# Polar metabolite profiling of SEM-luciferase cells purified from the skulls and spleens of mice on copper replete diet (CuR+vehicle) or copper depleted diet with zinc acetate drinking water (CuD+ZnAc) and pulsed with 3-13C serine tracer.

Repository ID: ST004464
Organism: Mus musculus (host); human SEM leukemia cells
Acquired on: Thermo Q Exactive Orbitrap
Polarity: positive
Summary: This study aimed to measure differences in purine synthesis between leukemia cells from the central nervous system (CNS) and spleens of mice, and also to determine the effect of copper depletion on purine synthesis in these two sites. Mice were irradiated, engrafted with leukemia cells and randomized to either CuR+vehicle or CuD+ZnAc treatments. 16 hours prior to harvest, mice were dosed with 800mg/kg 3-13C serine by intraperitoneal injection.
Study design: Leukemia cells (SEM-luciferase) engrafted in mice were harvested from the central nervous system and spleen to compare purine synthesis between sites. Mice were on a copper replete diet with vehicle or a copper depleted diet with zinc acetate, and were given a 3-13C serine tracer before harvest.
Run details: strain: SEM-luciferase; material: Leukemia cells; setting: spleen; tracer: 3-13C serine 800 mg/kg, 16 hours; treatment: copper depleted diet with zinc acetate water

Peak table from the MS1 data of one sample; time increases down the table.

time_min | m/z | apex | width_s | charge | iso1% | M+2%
9.06 | 366.281 | 9.7e4 | 9 | - | - | -
9.08 | 390.968 | 4.1e5 | 14 | - | - | -
9.08 | 463.063 | 3.0e5 | 25 | - | - | -
9.10 | 98.984 | 6.2e5 | 14 | - | - | -
9.10 | 195.002 | 6.0e5 | 14 | - | - | -
9.10 | 140.010 | 3.9e5 | 13 | - | - | -
9.10 | 193.007 | 3.9e5 | 15 | - | - | -
9.10 | 392.965 | 3.7e5 | 14 | - | - | -
9.10 | 438.195 | 2.5e5 | 118 | - | - | -
9.10 | 389.052 | 2.2e5 | 31 | - | - | -
9.10 | 380.969 | 1.7e5 | 13 | - | - | -
9.10 | 336.126 | 1.4e5 | 6 | - | - | -
9.10 | 213.046 | 1.1e5 | 9 | - | - | -
9.12 | 376.974 | 5.7e5 | 14 | - | - | -
9.12 | 378.971 | 3.0e5 | 14 | - | - | -
9.12 | 448.022 | 1.8e5 | 13 | - | - | -
9.12 | 272.010 | 1.4e5 | 17 | - | - | -
9.12 | 216.982 | 1.3e5 | 10 | - | - | -
9.12 | 185.183 | 1.3e5 | 10 | - | - | -
9.14 | 290.018 | 1.6e5 | 12 | - | - | -
9.14 | 191.163 | 1.4e5 | 14 | - | - | -
9.14 | 194.084 | 1.4e5 | 12 | - | - | -
9.14 | 420.296 | 1.1e5 | 13 | - | - | -
9.16 | 272.994 | 2.5e5 | 24 | - | - | -
9.16 | 273.991 | 2.4e5 | 20 | - | - | -
9.16 | 426.346 | 2.0e5 | 183 | - | - | -
9.16 | 370.149 | 1.1e5 | 7 | - | - | -
9.18 | 518.223 | 2.6e5 | 196 | - | - | -
9.18 | 324.203 | 1.5e5 | 24 | - | - | -
9.18 | 158.081 | 1.3e5 | 6 | - | - | -
9.18 | 196.096 | 1.2e5 | 14 | - | - | -
9.18 | 188.127 | 1.2e5 | 14 | - | - | -
9.20 | 431.047 | 3.1e5 | 12 | - | - | -
9.20 | 329.047 | 2.6e5 | 43 | - | - | -
9.20 | 506.224 | 1.7e5 | 74 | - | - | -
9.20 | 273.007 | 1.7e5 | 20 | - | - | -
9.20 | 290.231 | 1.2e5 | 16 | - | - | -
9.20 | 142.086 | 1.2e5 | 15 | - | - | -
9.20 | 353.091 | 1.2e5 | 10 | - | - | -
9.21 | 371.978 | 3.9e5 | 13 | - | - | -
